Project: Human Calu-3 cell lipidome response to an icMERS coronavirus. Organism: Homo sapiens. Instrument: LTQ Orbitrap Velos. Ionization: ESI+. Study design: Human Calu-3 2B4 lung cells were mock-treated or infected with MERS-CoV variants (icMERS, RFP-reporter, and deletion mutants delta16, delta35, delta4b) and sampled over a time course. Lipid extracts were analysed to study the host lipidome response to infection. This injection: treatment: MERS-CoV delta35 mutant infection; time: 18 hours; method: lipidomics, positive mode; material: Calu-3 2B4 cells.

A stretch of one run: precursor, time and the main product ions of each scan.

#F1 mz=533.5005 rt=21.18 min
strong (>30%): 254.239 280.257
medium (5-30%): 245.265 263.240 515.451

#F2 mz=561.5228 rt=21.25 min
strong (>30%): 280.234 281.246 282.236
medium (5-30%): 245.190 246.204 263.179 264.211 265.225

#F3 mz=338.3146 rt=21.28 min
strong (>30%): 226.094 240.124 320.336 321.340
medium (5-30%): 212.148 268.232 280.303 282.233 296.218 310.232

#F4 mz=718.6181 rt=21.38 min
strong (>30%): 184.073 299.236 299.739
medium (5-30%): 186.175 302.246 362.445 439.076 541.407 607.101 666.979

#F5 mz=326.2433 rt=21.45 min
strong (>30%): 298.356
medium (5-30%): 307.275 308.305 309.275
weak (<5%): 253.306

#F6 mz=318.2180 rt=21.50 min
strong (>30%): 318.214
weak (<5%): 121.101 149.059 243.210 300.228 301.254 316.193

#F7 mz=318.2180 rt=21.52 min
strong (>30%): 286.330 300.337 301.325
medium (5-30%): 191.185 203.174 206.228 217.270 241.107 261.202 285.315

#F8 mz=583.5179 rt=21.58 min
strong (>30%): 219.188 304.366 460.523 473.252 486.306 523.455 525.568 565.432 566.533
medium (5-30%): 485.442

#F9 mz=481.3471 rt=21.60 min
strong (>30%): 409.329 421.302 463.378 464.491
medium (5-30%): 104.012 240.083 341.251 342.201 407.390 410.387

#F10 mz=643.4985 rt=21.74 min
strong (>30%): 531.375 643.498
medium (5-30%): 445.315 557.439
weak (<5%): 475.313 489.378

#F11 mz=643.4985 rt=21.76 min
strong (>30%): 531.468
medium (5-30%): 378.310 445.386 557.527 643.505

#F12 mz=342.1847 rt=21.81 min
strong (>30%): 324.320
medium (5-30%): 246.166 274.183 278.292 283.269 284.295 285.297 298.290 299.270 325.375

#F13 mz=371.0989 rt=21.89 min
strong (>30%): 116.968 195.036 266.999 285.009
medium (5-30%): 149.045 268.949 281.051 299.061 355.069

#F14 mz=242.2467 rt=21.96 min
strong (>30%): 88.082 102.046 116.143 206.205 224.150 225.117
medium (5-30%): 182.151 183.233 187.129 223.284

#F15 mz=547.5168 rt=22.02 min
strong (>30%): 268.219 280.231
medium (5-30%): 245.190 263.184 529.457 530.424

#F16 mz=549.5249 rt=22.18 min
strong (>30%): 269.222 280.229 281.223 282.208
medium (5-30%): 246.185 263.169 264.214 268.240 270.227 531.508

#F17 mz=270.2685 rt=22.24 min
strong (>30%): 234.189 235.192 252.221 253.198
medium (5-30%): 233.147
weak (<5%): 164.055 199.184

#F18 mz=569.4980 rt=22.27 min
strong (>30%): 430.892 509.567 551.518 552.469
medium (5-30%): 302.356 435.299 481.255 484.332 525.541 553.457

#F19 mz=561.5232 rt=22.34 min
strong (>30%): 280.206 281.213 282.227
medium (5-30%): 246.174 263.239 264.169 265.168 526.617 543.578 544.505

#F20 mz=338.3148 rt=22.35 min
strong (>30%): 320.364
medium (5-30%): 212.018 226.107 239.209 240.267 242.065 268.242 278.214 296.301 302.187

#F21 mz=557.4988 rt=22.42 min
strong (>30%): 522.464 539.365 540.380
medium (5-30%): 278.200 290.212 311.311 425.140 497.420 499.445 521.393

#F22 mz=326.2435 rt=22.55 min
strong (>30%): 298.315 308.386
medium (5-30%): 123.035 165.153 290.268 291.341 309.311
weak (<5%): 111.104 253.258 281.285

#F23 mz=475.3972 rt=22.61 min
strong (>30%): 321.265 363.265
medium (5-30%): 209.106 364.232 403.391 460.395
weak (<5%): 457.398

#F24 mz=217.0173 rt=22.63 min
strong (>30%): 119.018 133.062 147.083 155.075 157.023 161.169 173.091 175.149 199.180
medium (5-30%): 189.217

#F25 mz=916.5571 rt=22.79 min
strong (>30%): 581.242
medium (5-30%): 393.085 525.177 637.303

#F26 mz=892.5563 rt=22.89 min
strong (>30%): 581.242 637.305
medium (5-30%): 256.263 393.086 525.181

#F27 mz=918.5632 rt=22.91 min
strong (>30%): 581.242 582.245 583.248 638.308 639.311
medium (5-30%): 393.086 525.180 526.182 527.186 637.305

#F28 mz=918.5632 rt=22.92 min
strong (>30%): 637.491 638.459 639.379
weak (<5%): 280.270

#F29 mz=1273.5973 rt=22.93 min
strong (>30%): 393.086 525.179 581.242
medium (5-30%): 337.023 469.113 637.307

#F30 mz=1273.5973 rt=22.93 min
strong (>30%): 581.287 637.349
medium (5-30%): 525.208

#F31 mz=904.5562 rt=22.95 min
strong (>30%): 581.242 637.304
medium (5-30%): 393.086 525.179

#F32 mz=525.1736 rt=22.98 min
strong (>30%): 239.047 469.118 525.181
medium (5-30%): 141.070 227.047 283.110 337.025 393.087 413.056 470.122

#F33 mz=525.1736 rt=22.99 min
strong (>30%): 239.771 413.720 468.831
medium (5-30%): 227.826 283.859 295.839 337.726 376.014 393.760 412.978

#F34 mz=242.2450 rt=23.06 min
strong (>30%): 88.102 102.095 224.180 225.208
medium (5-30%): 182.151 186.205 200.115 206.253 207.262 223.197

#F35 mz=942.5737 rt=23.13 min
strong (>30%): 581.242
medium (5-30%): 393.086 525.179 637.304

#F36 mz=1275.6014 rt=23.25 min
strong (>30%): 581.286 582.287 637.373 638.359 639.346
medium (5-30%): 525.207 526.187 527.289 583.276

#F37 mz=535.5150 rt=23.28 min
strong (>30%): 280.238
medium (5-30%): 245.230 256.186 263.208 268.179 517.473

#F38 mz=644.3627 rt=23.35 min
strong (>30%): 531.590 532.508 626.488 627.618
medium (5-30%): 426.328 459.438 461.535 588.548 597.816 598.747

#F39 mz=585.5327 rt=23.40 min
strong (>30%): 219.174 220.178 221.181 528.188 529.191
medium (5-30%): 128.954 340.031 396.094 397.096 525.157

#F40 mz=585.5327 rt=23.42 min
strong (>30%): 474.440 529.320 568.523
medium (5-30%): 219.169 220.181 280.324 306.336 432.407 528.350 567.597

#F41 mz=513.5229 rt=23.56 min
strong (>30%): 256.263 257.266 258.270
medium (5-30%): 161.026 220.033 377.191 497.898
weak (<5%): 111.003 223.762 229.089

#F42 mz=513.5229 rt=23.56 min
strong (>30%): 256.221 257.207 258.207

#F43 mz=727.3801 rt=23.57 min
strong (>30%): 369.182 613.266 669.329
medium (5-30%): 313.119 536.245 557.207 645.445 652.587 659.074 700.230

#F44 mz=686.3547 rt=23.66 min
strong (>30%): 669.510
medium (5-30%): 431.212 459.313 546.486 668.421

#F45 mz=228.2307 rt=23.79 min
strong (>30%): 88.069 210.259 211.251
medium (5-30%): 102.131 128.122 130.160 168.106 170.180 186.189 192.179

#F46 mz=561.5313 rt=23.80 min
strong (>30%): 306.282 433.726
medium (5-30%): 256.255 271.250 289.306 294.324 428.206 434.480 543.552 544.459

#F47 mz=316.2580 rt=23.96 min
strong (>30%): 298.335 299.189
medium (5-30%): 204.236 214.237 231.121 232.292 242.229 259.239 260.225 270.319

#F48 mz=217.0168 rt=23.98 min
strong (>30%): 155.091 157.023 173.116 199.050
medium (5-30%): 111.053 133.065 147.105 160.867 175.063 189.212

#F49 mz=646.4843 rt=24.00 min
strong (>30%): 518.437 534.403
medium (5-30%): 475.424 492.457 517.419 541.487 560.560 574.497 599.562 631.511

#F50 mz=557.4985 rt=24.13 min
strong (>30%): 290.191
medium (5-30%): 497.280 522.531 539.465 540.490 548.727

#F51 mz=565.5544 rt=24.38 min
strong (>30%): 282.265 283.231 284.238
weak (<5%): 266.290

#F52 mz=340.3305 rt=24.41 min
strong (>30%): 267.301 280.233 322.292
medium (5-30%): 256.207 270.180 284.309 291.326 294.315 298.355 323.331

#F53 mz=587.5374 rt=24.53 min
strong (>30%): 282.219 289.195 306.217 446.249 447.045 569.393
medium (5-30%): 370.162 529.494 543.423 570.427

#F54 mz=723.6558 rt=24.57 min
strong (>30%): 301.252 301.753
medium (5-30%): 441.887 442.389

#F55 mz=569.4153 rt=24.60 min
strong (>30%): 288.284 551.474
medium (5-30%): 284.204 428.476 497.366 509.378 533.445 550.834 552.431
weak (<5%): 560.426

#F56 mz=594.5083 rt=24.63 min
strong (>30%): 282.279 313.235 344.192 346.208
medium (5-30%): 245.226 263.237 280.263 313.736 347.211 362.202

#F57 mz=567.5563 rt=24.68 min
strong (>30%): 283.306 284.281 285.292
medium (5-30%): 267.334 282.303 286.295 495.548 549.313

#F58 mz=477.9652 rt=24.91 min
strong (>30%): 460.425 476.222
medium (5-30%): 261.220 278.247 306.315 338.200 433.216 474.206
weak (<5%): 459.387 460.225

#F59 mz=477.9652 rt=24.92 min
strong (>30%): 460.501
medium (5-30%): 338.344 459.496

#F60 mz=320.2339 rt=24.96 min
strong (>30%): 285.326 302.286 303.299
medium (5-30%): 177.138 179.202 182.137 263.857 274.147 301.359 310.805

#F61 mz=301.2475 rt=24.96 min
strong (>30%): 301.252
weak (<5%): 161.118

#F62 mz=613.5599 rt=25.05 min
strong (>30%): 557.312
medium (5-30%): 313.187 332.325 369.264 502.504 558.323
weak (<5%): 553.589

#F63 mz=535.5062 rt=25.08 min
strong (>30%): 117.069 134.038 157.086 181.084 204.140 394.336 417.855 447.373 461.348 475.373

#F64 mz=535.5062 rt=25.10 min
strong (>30%): 254.236 282.248 517.499
medium (5-30%): 281.128 447.527 461.452 475.349 503.105 518.532 519.325

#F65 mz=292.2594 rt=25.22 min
strong (>30%): 257.319 274.278 275.196
medium (5-30%): 166.157 178.210 208.247 222.115 235.298 250.203 273.338

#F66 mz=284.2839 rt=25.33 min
strong (>30%): 248.220 266.238
medium (5-30%): 249.207 267.211

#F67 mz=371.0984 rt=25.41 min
strong (>30%): 266.999 285.009 355.069
medium (5-30%): 116.968 149.044 195.036 281.051 299.062 310.310 335.202

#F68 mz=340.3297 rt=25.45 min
strong (>30%): 322.269
medium (5-30%): 228.136 269.195 312.298 323.270
weak (<5%): 171.970 186.005 265.288 284.248 325.038

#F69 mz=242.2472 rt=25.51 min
strong (>30%): 206.121 224.153 225.128
medium (5-30%): 102.072 182.147 200.142 205.179 207.197 223.201
weak (<5%): 88.101

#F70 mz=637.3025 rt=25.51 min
strong (>30%): 581.240
medium (5-30%): 393.086 525.178 637.296
weak (<5%): 353.187 356.202

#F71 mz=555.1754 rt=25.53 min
strong (>30%): 133.086 177.112
medium (5-30%): 280.162 283.175 299.294 327.202 360.108 521.433 537.436 538.462

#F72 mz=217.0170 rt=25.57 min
strong (>30%): 155.118 157.040 173.018 175.076 199.040
medium (5-30%): 115.117 119.090 133.060 147.178 161.112

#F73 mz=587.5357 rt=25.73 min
strong (>30%): 306.301 447.177 531.244 569.446 570.404
medium (5-30%): 446.261 502.679 527.483 529.364 532.381

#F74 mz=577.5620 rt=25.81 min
strong (>30%): 296.289
medium (5-30%): 282.225 308.280 436.422 503.407 517.542 559.534 560.473 568.912
weak (<5%): 270.309

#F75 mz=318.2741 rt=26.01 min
strong (>30%): 262.275 300.284 301.245
medium (5-30%): 149.101 150.097 189.185 192.217 217.152 248.223 261.302

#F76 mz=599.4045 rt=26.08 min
strong (>30%): 219.174 220.177 221.181

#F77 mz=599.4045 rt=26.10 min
strong (>30%): 219.137 220.135 221.135
medium (5-30%): 526.430 581.795 582.458

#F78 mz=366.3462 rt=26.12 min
strong (>30%): 348.321 349.365
medium (5-30%): 123.075 226.147 240.263 254.313 282.285 306.163 310.340 330.357

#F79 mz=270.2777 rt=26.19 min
strong (>30%): 270.275
medium (5-30%): 88.003 102.046 130.103
weak (<5%): 100.121 172.195 200.162 214.255 228.275 253.188

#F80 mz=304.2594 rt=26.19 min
strong (>30%): 286.228 287.231
medium (5-30%): 134.967 142.087 180.187 191.028 203.199 230.184 234.168 245.192

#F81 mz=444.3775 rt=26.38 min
strong (>30%): 311.306 426.326 427.382
medium (5-30%): 176.922 325.388 384.443 386.208
weak (<5%): 359.192 371.309 387.280

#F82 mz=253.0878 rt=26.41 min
strong (>30%): 59.080 195.006 210.999 235.150 236.166
medium (5-30%): 138.094 193.103 196.177 207.203 217.179

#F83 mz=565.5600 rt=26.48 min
strong (>30%): 270.300 282.304 283.296 296.297
medium (5-30%): 279.265 284.282 547.560
weak (<5%): 548.480

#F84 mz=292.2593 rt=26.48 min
strong (>30%): 292.263
medium (5-30%): 109.101 128.953
weak (<5%): 95.085 96.088 110.072 125.956 154.001 157.126 268.768

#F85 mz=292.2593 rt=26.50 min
strong (>30%): 274.273 275.239
medium (5-30%): 95.125 109.061 123.089 151.125 165.209 191.178 233.162 236.241

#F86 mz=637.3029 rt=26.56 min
strong (>30%): 353.187 581.231 581.304
medium (5-30%): 393.086 525.173 525.241

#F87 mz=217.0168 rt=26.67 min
strong (>30%): 155.011 157.024 161.102 173.099 175.082 175.894 199.112
medium (5-30%): 133.086 147.061 189.174

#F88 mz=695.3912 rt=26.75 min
strong (>30%): 353.187 581.277 637.340
medium (5-30%): 525.216

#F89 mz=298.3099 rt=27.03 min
strong (>30%): 263.269 280.303 281.285
medium (5-30%): 262.297 298.309
weak (<5%): 261.247

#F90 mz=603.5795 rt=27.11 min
strong (>30%): 296.287 308.301
medium (5-30%): 273.308 291.260 545.418 585.577

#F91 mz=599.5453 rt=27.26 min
strong (>30%): 539.353 541.430 581.519 582.630
medium (5-30%): 311.299 514.010 515.181 542.517 543.435 591.081

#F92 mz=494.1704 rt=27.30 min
strong (>30%): 449.458 475.387 476.423
medium (5-30%): 255.166 421.452 422.477 433.459 434.455 458.430 477.340

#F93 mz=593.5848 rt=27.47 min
strong (>30%): 296.275 297.287 298.266 510.426
medium (5-30%): 376.284 575.576 576.563
weak (<5%): 468.324 509.167 533.423

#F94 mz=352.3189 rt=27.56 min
strong (>30%): 88.013 184.069 198.120 226.109 240.179 254.265 282.284 334.237 335.129
medium (5-30%): 212.224

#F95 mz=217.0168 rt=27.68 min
strong (>30%): 155.037 157.043 173.052 199.150
medium (5-30%): 132.983 147.073 161.095 175.135 176.009 198.253

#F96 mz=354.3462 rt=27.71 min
strong (>30%): 103.024 175.085 326.345 336.331 337.236
medium (5-30%): 264.309 267.051 268.991 282.293 319.336

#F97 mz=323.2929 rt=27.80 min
strong (>30%): 95.085 109.101 113.059 123.117 137.132 151.148 155.106 277.289 305.283 323.291

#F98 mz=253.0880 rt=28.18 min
strong (>30%): 59.044 193.076 194.969 211.005 235.147
medium (5-30%): 176.921 196.035 217.160 234.197 236.175

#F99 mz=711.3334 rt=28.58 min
strong (>30%): 369.181
medium (5-30%): 128.953 164.921 181.025 348.372 405.718 420.327 447.168 606.387 651.012

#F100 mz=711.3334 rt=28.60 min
strong (>30%): 653.380
medium (5-30%): 369.280 693.854
weak (<5%): 655.514
